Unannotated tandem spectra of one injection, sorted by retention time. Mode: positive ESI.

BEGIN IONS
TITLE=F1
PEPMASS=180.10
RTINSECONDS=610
56.965 26
68.070 4
93.061 4
105.033 32
120.080 16
121.088 80
180.102 100
END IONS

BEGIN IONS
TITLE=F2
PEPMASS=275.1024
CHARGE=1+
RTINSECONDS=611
94.065 25
96.044 3
110.060 11
138.055 100
234.077 6
END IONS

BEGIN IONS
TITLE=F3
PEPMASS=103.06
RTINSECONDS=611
61.040 100
62.037 29
62.043 46
END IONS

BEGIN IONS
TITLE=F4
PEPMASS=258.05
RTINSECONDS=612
74.006 57
81.000 10
99.098 5
120.012 100
194.032 12
240.038 9
END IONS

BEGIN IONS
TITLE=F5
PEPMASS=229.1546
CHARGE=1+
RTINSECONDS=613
58.065 9
60.081 6
68.050 2
70.065 59
96.081 7
114.055 4
114.091 2
124.076 2
142.087 27
229.153 100
END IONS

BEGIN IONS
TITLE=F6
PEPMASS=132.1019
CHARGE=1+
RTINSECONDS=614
69.034 10
71.049 5
86.096 2
87.044 100
114.091 34
132.103 49
END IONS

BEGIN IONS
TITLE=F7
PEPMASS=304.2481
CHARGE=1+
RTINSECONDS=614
53.003 6
55.055 10
69.070 78
111.116 100
199.168 13
END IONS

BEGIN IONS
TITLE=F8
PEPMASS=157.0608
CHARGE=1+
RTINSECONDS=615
56.050 4
81.045 6
82.053 40
83.060 33
111.055 100
111.092 32
157.061 33
END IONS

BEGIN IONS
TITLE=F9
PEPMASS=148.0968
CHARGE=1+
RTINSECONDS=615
58.066 33
62.060 36
64.928 16
84.081 2
87.044 100
102.091 2
123.965 7
124.968 5
148.097 57
END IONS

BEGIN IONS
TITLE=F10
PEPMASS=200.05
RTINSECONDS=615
56.965 100
84.056 3
98.987 4
112.120 4
116.997 38
135.008 100
140.013 4
153.018 17
158.012 2
158.025 12
159.019 5
177.029 26
END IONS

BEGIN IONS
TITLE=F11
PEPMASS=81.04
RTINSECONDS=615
53.998 35
54.034 100
END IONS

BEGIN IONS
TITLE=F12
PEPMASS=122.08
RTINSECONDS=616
58.066 10
61.040 100
62.037 40
62.043 58
END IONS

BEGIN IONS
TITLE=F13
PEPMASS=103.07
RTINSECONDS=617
61.040 100
62.037 32
62.043 45
END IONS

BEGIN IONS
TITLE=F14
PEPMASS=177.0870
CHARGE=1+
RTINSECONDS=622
70.065 47
71.049 100
88.075 5
99.044 3
114.055 8
117.055 3
131.081 15
134.080 3
160.060 9
177.087 2
END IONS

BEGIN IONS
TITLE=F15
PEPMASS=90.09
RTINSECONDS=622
56.050 3
57.058 3
70.065 10
72.081 100
90.091 51
END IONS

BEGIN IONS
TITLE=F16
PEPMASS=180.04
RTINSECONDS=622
56.965 100
97.991 10
105.033 11
116.002 19
121.089 6
134.012 3
END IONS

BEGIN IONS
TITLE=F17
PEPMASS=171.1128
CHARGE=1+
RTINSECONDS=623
57.057 11
58.065 3
72.045 9
84.081 10
89.071 4
98.096 3
108.081 17
111.092 4
125.108 100
154.087 4
171.113 91
END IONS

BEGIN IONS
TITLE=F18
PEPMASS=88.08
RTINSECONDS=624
53.039 2
70.065 100
71.049 7
END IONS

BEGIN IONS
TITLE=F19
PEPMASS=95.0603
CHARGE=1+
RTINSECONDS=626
53.998 100
54.034 67
68.050 17
95.060 77
END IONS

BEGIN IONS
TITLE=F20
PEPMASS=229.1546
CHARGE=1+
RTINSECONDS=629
58.065 9
60.081 6
68.050 4
70.065 100
96.081 8
114.055 4
114.091 2
124.076 2
132.065 5
142.086 27
229.153 98
END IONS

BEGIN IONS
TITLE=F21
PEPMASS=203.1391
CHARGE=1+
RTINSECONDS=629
58.066 6
72.044 10
98.060 5
100.075 100
125.108 3
126.092 13
143.119 3
185.129 4
186.113 3
203.138 46
END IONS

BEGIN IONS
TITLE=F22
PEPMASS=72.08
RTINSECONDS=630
55.055 29
56.050 1
56.286 1
56.965 1
57.058 16
72.081 100
END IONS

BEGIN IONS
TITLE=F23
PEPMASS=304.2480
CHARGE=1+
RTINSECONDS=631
53.003 6
55.054 12
69.070 81
83.086 3
85.028 8
111.116 100
199.169 12
END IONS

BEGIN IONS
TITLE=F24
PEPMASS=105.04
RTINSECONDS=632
58.066 38
59.069 100
END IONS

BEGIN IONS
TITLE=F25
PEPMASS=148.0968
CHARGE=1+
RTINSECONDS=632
58.065 26
59.073 7
60.081 6
64.927 2
84.081 1
102.091 29
104.070 2
148.097 100
END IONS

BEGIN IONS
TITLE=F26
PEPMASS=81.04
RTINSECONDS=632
53.998 37
54.034 100
71.944 3
END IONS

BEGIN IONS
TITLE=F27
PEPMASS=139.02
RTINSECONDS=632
56.965 100
66.042 2
70.065 3
94.066 2
95.069 22
96.044 2
97.048 3
98.096 3
110.060 2
111.056 3
111.063 19
111.092 9
121.039 6
END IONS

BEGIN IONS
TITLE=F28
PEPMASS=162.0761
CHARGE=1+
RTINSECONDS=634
82.065 28
100.075 100
144.065 5
162.077 77
END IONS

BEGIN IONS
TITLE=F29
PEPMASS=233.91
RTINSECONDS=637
62.929 40
100.075 3
104.070 4
121.965 3
124.086 3
144.993 4
146.080 31
147.085 3
148.097 3
160.097 2
169.871 6
170.093 21
187.883 100
192.888 2
203.138 41
204.141 4
210.900 51
212.096 17
217.153 76
218.158 8
229.117 3
229.153 8
END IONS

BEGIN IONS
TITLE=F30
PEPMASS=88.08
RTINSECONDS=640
53.002 1
53.039 2
60.081 1
70.065 53
70.091 1
71.049 2
88.076 100
END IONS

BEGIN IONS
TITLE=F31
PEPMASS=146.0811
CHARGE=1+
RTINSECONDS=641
67.042 4
72.081 3
82.065 77
100.075 100
128.071 2
146.082 50
END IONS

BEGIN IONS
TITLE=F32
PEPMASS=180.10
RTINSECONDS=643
56.965 100
80.049 6
97.991 10
105.034 10
107.073 19
116.002 14
120.080 4
134.012 4
180.102 38
END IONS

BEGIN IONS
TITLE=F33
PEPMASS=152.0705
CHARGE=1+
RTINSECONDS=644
56.050 2
65.039 3
69.070 3
73.028 5
80.050 24
88.039 22
92.050 4
107.073 31
109.076 8
110.060 17
111.044 3
124.087 3
134.061 8
152.071 100
END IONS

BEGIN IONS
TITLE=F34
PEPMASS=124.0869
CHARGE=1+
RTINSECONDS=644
56.050 16
80.050 2
81.045 5
82.052 5
83.061 52
95.060 2
96.068 9
97.076 11
107.060 2
109.063 2
124.087 100
END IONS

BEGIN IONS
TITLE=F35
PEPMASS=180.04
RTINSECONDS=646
55.054 4
56.965 100
80.049 10
97.991 10
101.060 3
105.034 7
107.073 14
116.002 15
134.012 3
END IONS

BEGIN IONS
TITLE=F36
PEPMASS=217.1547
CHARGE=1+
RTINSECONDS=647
56.050 6
58.065 3
67.055 8
84.081 96
85.064 4
86.096 4
98.096 4
114.127 5
126.092 4
129.138 3
130.087 12
130.122 7
175.144 8
199.145 3
217.153 100
END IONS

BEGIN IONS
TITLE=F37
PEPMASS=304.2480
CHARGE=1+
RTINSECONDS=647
53.003 6
55.054 12
69.070 78
83.085 3
111.116 100
199.169 13
END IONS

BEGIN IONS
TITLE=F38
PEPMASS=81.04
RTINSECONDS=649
53.998 30
54.034 100
END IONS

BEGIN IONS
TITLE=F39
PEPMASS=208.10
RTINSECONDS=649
81.034 4
89.060 2
92.050 20
106.065 10
107.073 100
119.016 9
134.061 2
162.093 12
190.086 12
190.106 8
191.037 3
END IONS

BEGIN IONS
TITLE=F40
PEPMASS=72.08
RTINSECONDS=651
53.039 1
55.055 40
56.050 2
56.081 1
57.058 17
72.081 100
END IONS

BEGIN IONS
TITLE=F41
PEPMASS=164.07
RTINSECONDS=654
61.011 62
69.033 3
73.010 13
87.044 26
100.024 26
101.006 8
118.035 17
119.016 34
147.048 100
END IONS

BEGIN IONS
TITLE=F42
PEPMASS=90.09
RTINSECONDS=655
70.065 11
72.081 100
90.091 52
END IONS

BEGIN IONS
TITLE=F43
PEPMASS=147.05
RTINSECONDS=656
59.061 3
61.011 5
64.927 100
83.068 7
87.044 3
88.039 3
100.075 2
101.079 11
105.954 5
123.965 100
130.050 3
END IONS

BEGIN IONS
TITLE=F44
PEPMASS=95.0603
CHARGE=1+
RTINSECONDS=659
53.998 100
54.034 68
68.050 21
95.060 82
END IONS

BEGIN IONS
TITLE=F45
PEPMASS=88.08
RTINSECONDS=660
53.039 2
70.065 63
71.049 2
88.076 100
END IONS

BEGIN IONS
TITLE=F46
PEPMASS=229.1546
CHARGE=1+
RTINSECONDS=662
58.065 10
60.081 5
68.050 3
70.065 100
96.081 7
114.055 4
114.091 3
132.066 5
142.087 26
229.154 97
END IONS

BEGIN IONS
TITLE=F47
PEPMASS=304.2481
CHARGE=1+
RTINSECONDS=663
53.002 5
55.055 9
69.070 62
83.085 2
111.116 100
199.168 13
END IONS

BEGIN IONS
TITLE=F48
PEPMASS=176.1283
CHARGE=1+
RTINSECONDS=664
55.055 28
56.050 3
58.065 10
59.049 5
60.081 3
62.929 3
69.033 4
70.065 15
71.049 16
76.075 3
82.065 4
83.049 5
87.044 17
90.055 4
98.060 28
101.060 19
112.112 16
116.071 19
140.070 4
140.107 30
158.117 10
176.127 100
END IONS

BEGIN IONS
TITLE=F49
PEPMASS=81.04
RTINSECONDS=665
53.998 25
54.034 100
63.030 3
END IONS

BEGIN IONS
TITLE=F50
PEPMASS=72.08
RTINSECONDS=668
55.055 34
56.050 1
57.058 17
67.071 1
72.081 100
END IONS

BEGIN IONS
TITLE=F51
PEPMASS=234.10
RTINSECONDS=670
62.929 40
144.993 4
169.872 5
187.883 100
198.078 12
210.900 56
216.086 4
END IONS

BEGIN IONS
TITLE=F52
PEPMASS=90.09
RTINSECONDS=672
57.057 3
70.065 11
72.081 100
90.091 53
END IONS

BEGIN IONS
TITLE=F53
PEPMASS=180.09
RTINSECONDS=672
56.965 100
97.991 8
105.034 10
116.002 13
134.012 5
138.066 4
180.089 24
END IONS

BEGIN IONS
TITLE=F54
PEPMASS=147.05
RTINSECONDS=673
64.927 100
82.938 2
105.954 5
119.017 5
123.965 92
END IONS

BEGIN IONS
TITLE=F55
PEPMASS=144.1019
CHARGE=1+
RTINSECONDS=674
58.066 100
59.073 37
144.101 81
END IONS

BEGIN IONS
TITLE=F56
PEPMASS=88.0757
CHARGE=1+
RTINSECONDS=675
53.039 2
60.081 2
65.067 1
70.065 57
71.049 7
88.076 100
END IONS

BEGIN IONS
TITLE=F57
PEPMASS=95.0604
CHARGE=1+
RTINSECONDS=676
53.998 100
54.034 69
68.050 8
76.962 4
95.060 68
END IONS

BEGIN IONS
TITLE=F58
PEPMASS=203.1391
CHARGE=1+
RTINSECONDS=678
56.050 6
67.055 8
70.065 10
84.081 100
85.065 2
98.096 60
126.092 2
130.087 15
143.119 21
161.128 10
203.138 72
END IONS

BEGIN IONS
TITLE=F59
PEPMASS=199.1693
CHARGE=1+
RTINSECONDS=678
53.002 7
55.055 17
69.070 100
71.049 3
83.086 3
111.116 68
181.071 3
END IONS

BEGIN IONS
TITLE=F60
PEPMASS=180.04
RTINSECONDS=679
56.965 100
97.991 9
105.033 7
116.002 13
134.012 4
END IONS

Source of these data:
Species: Homo sapiens
Mass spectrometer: Q Exactive
Sample: method: pHILIC, Q Exactive, positive mode MS/MS; clinical group: resistant hypertension patients; smoking: NonSmoker; material: urine; extract: chloroform/methanol/water (1:3:1)
Data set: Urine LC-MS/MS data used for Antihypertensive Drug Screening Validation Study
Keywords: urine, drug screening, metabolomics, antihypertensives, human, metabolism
